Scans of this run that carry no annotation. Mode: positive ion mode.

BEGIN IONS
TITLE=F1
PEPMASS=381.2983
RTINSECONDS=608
185.0106 10
203.0242 9
241.1567 9
257.0846 20
313.1409 100
314.1427 14
339.1754 8
357.1969 18
359.1855 11
381.2961 60
END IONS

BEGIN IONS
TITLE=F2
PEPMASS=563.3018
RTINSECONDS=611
281.0780 24
305.2441 17
433.1968 25
448.2210 29
559.8799 18
560.1273 16
561.1346 23
561.3815 16
561.4511 16
563.3040 100
END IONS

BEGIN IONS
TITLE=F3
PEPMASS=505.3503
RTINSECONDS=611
114.1409 7
123.0457 7
175.1433 6
251.0706 17
281.0766 18
282.0799 8
299.0795 11
502.3855 12
503.4025 6
505.3497 100
END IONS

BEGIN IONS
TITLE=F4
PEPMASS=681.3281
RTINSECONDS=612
211.0956 15
575.2654 100
576.2681 45
603.2684 12
607.2803 11
635.2818 98
636.3004 49
641.2996 21
649.2948 11
681.3282 15
END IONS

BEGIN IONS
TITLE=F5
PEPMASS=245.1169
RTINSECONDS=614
131.0494 23
142.0819 8
159.0403 15
177.0528 8
189.0555 72
190.0590 12
201.0656 7
202.0599 8
210.0720 8
245.1149 100
END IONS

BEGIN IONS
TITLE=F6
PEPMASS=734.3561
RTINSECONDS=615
378.2877 14
381.2962 100
474.1920 8
545.2354 8
560.2643 10
633.3027 11
646.2936 15
661.3242 51
662.3312 33
734.3528 54
END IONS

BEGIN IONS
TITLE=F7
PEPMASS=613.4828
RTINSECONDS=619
135.1160 21
159.1156 21
161.1362 21
185.1296 16
259.2057 30
333.2389 18
335.2602 61
595.4663 18
611.4689 100
613.4866 96
END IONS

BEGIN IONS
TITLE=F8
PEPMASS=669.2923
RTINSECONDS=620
435.2191 26
449.2333 12
494.2331 16
495.2380 57
496.2468 15
523.2366 19
551.2650 21
595.2542 32
623.2435 15
669.2925 100
END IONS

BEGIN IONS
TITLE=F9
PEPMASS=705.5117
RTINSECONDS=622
125.0140 1
130.0902 1
412.3201 1
575.5120 1
585.3312 1
645.2385 1
647.2962 1
702.5108 1
702.5499 1
705.5132 100
END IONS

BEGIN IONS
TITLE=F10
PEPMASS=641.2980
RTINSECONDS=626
307.1507 74
381.2900 51
440.2150 29
595.3351 27
598.2799 43
599.2823 92
600.2908 61
638.2980 55
639.3152 94
641.3037 100
END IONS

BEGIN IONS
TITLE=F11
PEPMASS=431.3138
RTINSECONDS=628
115.0732 5
121.1019 8
123.0416 9
207.1087 6
227.1790 6
389.2165 8
390.2452 5
415.3633 6
429.1360 7
431.3169 100
END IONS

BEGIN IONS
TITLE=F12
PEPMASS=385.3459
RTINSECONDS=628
93.0676 7
95.0834 25
109.0997 7
111.0793 13
124.1222 10
177.1648 11
179.1419 7
205.1943 44
206.1986 10
385.3488 100
END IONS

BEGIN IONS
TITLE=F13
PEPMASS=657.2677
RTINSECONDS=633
117.0909 7
405.2036 9
476.2091 7
504.2425 12
536.2423 7
566.2534 18
653.2968 7
654.3024 45
655.3199 18
657.2690 100
END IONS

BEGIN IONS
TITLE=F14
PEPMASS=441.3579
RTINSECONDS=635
119.0847 1
121.0624 1
135.1210 1
163.1475 2
203.1790 2
213.0497 1
405.3516 1
439.2455 19
439.3574 2
441.3550 100
END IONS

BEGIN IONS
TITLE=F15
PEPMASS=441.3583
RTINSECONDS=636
109.0988 15
123.1159 10
135.1155 8
164.1538 6
177.0875 7
201.1618 6
251.1751 6
439.2468 24
439.3538 9
441.3572 100
END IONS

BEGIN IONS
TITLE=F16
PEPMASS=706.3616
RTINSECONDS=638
259.1883 14
461.2182 11
503.2665 12
531.2595 21
532.2676 10
546.2805 23
618.3001 9
647.3490 72
648.3528 36
706.3574 100
END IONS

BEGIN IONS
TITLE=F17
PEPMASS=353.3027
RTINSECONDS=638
95.0173 4
95.0850 8
144.9934 3
178.1770 3
185.0637 3
294.1487 4
331.3061 11
351.1472 3
351.2036 3
353.3028 100
END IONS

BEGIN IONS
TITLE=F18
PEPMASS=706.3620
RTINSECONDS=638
503.2659 14
531.2677 17
532.2537 11
546.2874 21
547.2958 11
577.5283 10
632.3220 16
647.3469 74
648.3557 31
706.3620 100
END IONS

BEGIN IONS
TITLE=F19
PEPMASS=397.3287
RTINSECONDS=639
93.0299 15
128.0143 17
135.0060 17
135.1128 22
165.0553 14
259.1053 16
326.7958 17
372.2232 15
395.3345 20
397.3278 100
END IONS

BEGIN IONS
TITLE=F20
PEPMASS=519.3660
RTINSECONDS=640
123.1158 5
157.0915 3
158.9938 3
249.1104 3
259.0956 13
496.5669 3
517.2423 3
517.2700 4
517.3646 12
519.3677 100
END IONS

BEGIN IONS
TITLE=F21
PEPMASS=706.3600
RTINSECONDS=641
460.2156 10
503.2671 8
531.2593 23
532.2690 9
546.2871 16
618.3067 9
647.3470 100
648.3516 38
649.3460 14
706.3613 72
END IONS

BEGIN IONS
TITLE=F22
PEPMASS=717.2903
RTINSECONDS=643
557.2580 9
601.2474 9
607.2977 6
615.2616 5
629.2825 15
630.2761 23
631.2830 8
714.3323 6
715.4697 5
717.2928 100
END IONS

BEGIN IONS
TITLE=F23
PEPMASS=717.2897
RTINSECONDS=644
497.0595 17
613.2333 21
647.3452 16
671.3236 20
672.3083 30
714.3101 24
715.3236 24
715.4944 24
715.5674 20
717.2902 100
END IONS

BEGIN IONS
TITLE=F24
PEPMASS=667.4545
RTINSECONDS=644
107.0861 6
148.9955 7
333.1979 15
334.2057 6
389.2325 18
543.4153 13
613.2531 6
665.4495 6
665.5078 6
667.4589 100
END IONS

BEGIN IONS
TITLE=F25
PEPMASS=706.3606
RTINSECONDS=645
503.2717 12
531.2560 8
532.2679 13
546.2859 22
547.2870 14
632.3248 17
647.3455 79
648.3501 35
649.3543 9
706.3609 100
END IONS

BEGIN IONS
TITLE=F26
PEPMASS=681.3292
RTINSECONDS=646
445.1972 16
487.2059 17
554.5154 23
575.2635 74
576.2658 29
577.2703 21
604.2606 14
635.2854 100
636.2886 86
637.2853 24
END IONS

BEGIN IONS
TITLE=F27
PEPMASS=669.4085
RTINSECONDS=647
133.0822 10
148.9978 18
176.1606 10
301.2764 10
543.4066 19
665.4549 14
666.4657 17
667.3032 14
667.4607 13
669.4073 100
END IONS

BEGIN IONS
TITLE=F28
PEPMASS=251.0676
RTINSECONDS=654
116.0789 15
120.0433 13
123.0469 15
123.0794 20
126.1346 15
129.1290 19
176.8822 21
204.0571 17
249.1065 19
251.0710 100
END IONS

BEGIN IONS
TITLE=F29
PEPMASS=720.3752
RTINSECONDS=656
531.2649 19
532.2740 11
546.2847 33
599.5097 27
618.3105 12
619.3093 14
647.3463 91
648.3552 27
649.3579 30
720.3773 100
END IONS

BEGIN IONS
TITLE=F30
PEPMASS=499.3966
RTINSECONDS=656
119.0841 4
180.0103 3
223.0944 7
235.0543 3
265.1149 3
293.1310 5
479.3561 5
497.3440 5
497.3906 3
499.3950 100
END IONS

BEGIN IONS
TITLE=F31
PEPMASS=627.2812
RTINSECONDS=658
369.2069 14
397.2059 10
425.1969 14
426.2062 8
451.2152 15
526.2544 39
527.2603 19
553.2488 31
554.2476 13
627.2829 100
END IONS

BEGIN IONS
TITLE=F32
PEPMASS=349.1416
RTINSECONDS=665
107.0845 10
140.9858 9
159.1137 11
231.0571 13
231.1164 15
323.8694 10
331.9860 17
347.2552 12
347.3653 11
349.1448 100
END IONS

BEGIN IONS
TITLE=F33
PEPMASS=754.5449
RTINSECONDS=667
122.1056 1
162.1054 1
251.1600 2
312.1104 2
488.2670 2
574.4830 1
609.4515 2
615.4936 1
752.4747 2
754.5474 100
END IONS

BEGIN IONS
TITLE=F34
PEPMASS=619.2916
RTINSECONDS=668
431.1933 11
433.2335 8
447.2170 8
460.2233 11
461.2295 11
487.2487 17
561.2878 15
616.4775 10
617.4915 12
619.2932 100
END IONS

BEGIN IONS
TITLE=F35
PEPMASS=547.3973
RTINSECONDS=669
179.1423 4
205.0828 4
343.0530 3
403.3183 4
405.2071 5
421.3285 44
422.3350 9
545.2913 4
545.4409 4
547.3951 100
END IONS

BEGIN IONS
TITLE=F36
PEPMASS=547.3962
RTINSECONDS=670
85.1037 6
95.0862 7
179.0710 8
179.1035 9
193.1288 9
421.3295 56
422.3305 12
436.2528 8
545.4535 9
547.4016 100
END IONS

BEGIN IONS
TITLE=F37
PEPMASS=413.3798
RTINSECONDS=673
119.0590 18
142.0042 15
159.1243 17
173.1341 17
221.2268 21
259.2493 19
273.2136 19
395.3664 79
396.3707 20
413.3762 100
END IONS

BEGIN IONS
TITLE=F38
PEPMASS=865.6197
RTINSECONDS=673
99.0781 2
124.0846 2
489.1523 2
621.3079 3
622.3071 3
643.2939 5
671.4920 2
677.2115 2
692.7925 2
865.6219 100
END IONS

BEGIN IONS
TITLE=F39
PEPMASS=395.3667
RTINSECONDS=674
111.1157 67
145.1019 47
149.1266 42
159.1187 100
161.1349 53
173.1324 45
275.2743 52
351.8452 41
393.1954 47
393.2434 47
END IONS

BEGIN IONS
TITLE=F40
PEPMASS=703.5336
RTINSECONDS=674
184.0749 4
526.2986 3
575.4987 13
576.5092 6
577.5092 7
643.2919 13
644.2919 8
654.2982 3
701.5432 5
703.5304 100
END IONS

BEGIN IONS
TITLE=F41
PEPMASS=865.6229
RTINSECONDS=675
263.2807 4
461.2267 6
540.2587 4
621.3126 7
622.3025 6
643.2892 16
659.2455 4
677.2255 7
861.6576 6
865.6237 100
END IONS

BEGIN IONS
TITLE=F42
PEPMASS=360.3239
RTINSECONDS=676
111.0466 7
112.1224 6
137.0896 7
153.1249 6
203.0182 17
288.2658 7
301.1768 6
338.8561 8
358.3624 8
360.3262 100
END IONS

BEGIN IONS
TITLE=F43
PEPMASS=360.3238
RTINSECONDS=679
96.0864 4
153.1591 4
165.8729 5
175.0403 4
215.0362 4
276.0302 7
317.6995 5
358.2537 7
358.3664 6
360.3257 100
END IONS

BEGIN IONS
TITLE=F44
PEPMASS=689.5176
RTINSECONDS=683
189.1340 1
253.1406 1
289.1584 1
409.1621 1
429.3338 2
454.4093 1
687.3564 1
687.4528 3
687.4918 2
689.5161 100
END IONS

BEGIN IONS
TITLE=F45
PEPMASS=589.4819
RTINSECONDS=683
81.0694 52
251.0705 31
311.2568 69
333.2559 33
446.2197 36
493.2421 33
533.2446 45
565.2847 35
571.4828 100
587.5673 78
END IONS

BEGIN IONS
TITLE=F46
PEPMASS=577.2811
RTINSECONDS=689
406.2166 19
421.2393 28
461.1937 10
473.1991 10
488.2137 14
503.2415 60
504.2451 14
549.2866 88
550.2953 39
577.2800 100
END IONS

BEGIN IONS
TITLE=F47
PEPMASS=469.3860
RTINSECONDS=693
161.0602 3
227.0577 3
347.2131 3
433.4547 2
453.1927 3
466.3932 2
467.2285 8
467.2907 5
467.3466 25
469.3856 100
END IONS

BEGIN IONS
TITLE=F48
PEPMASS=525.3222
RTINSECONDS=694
109.1007 1
137.1343 1
149.1335 1
158.9798 2
221.1216 2
229.0971 1
467.8465 2
486.3526 2
523.2889 2
525.3220 100
END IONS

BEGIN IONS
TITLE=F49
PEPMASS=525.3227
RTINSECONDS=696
185.0109 3
189.0948 3
295.1521 4
481.3671 5
482.3682 6
483.3437 4
522.6019 4
523.4307 4
523.5932 3
525.3215 100
END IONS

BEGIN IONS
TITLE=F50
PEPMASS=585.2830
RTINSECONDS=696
81.0693 41
89.0567 20
327.0709 22
327.1546 28
375.2401 27
581.9070 25
582.3943 46
582.9171 40
583.2747 25
585.2828 100
END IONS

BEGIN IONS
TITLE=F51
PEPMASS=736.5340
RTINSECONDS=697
85.0983 9
121.1016 9
304.2661 11
306.2775 35
313.2692 11
335.2594 9
483.3423 12
500.3922 9
613.4650 10
736.5378 100
END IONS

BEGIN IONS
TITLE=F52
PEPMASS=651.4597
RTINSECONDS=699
163.1488 8
166.0633 9
173.0792 8
201.1270 8
214.1531 11
299.1984 9
527.4375 8
648.4348 9
649.3812 11
651.4610 100
END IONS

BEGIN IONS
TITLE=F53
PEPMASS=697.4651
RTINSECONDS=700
335.2528 5
363.2136 24
364.2167 5
419.2407 17
420.2504 6
573.4838 4
575.5034 4
594.3218 7
695.3467 14
697.4656 100
END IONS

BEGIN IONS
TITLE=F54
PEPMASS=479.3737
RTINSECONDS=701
95.0875 96
97.1003 54
129.0565 100
149.1335 51
187.1168 57
223.1840 52
289.2894 83
308.3074 66
461.3654 63
479.3768 54
END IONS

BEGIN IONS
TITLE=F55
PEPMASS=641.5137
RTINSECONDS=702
81.0711 20
123.1170 19
133.1027 15
147.1192 16
159.1158 16
335.2637 16
336.2610 22
365.3084 13
623.5017 14
641.5175 100
END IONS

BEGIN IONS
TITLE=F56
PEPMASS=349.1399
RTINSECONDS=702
123.0793 6
123.1143 4
232.1296 4
291.1136 5
306.0202 4
315.9704 5
330.1603 5
333.1984 5
347.1544 6
349.1419 100
END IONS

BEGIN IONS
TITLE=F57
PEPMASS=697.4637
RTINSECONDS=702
363.2097 31
419.2389 14
441.1194 22
571.4782 14
573.4857 58
574.4923 15
575.5226 21
597.4872 15
695.3455 21
697.4651 100
END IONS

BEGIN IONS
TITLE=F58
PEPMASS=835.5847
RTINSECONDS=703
187.0364 9
457.3295 5
588.4685 7
653.5280 6
671.5391 70
672.5398 34
673.5409 13
832.5724 5
833.5763 19
835.5893 100
END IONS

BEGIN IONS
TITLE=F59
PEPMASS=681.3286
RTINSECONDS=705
420.2288 10
421.2404 12
503.2430 54
504.2466 25
549.2852 44
550.2925 19
593.2771 85
594.2818 24
635.2892 16
681.3290 100
END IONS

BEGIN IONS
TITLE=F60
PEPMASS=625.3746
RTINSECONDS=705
83.0862 6
241.1830 5
335.2604 6
497.4191 54
498.4250 14
549.2836 5
577.2858 5
622.3085 11
623.3252 28
625.3747 100
END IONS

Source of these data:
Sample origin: Citrus sinensis
Instrument: maXis 4G
Preparation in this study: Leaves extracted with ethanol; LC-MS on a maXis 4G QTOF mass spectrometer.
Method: maXis 4G LC-MS
Material: leaf
Extract: ethanol
Title: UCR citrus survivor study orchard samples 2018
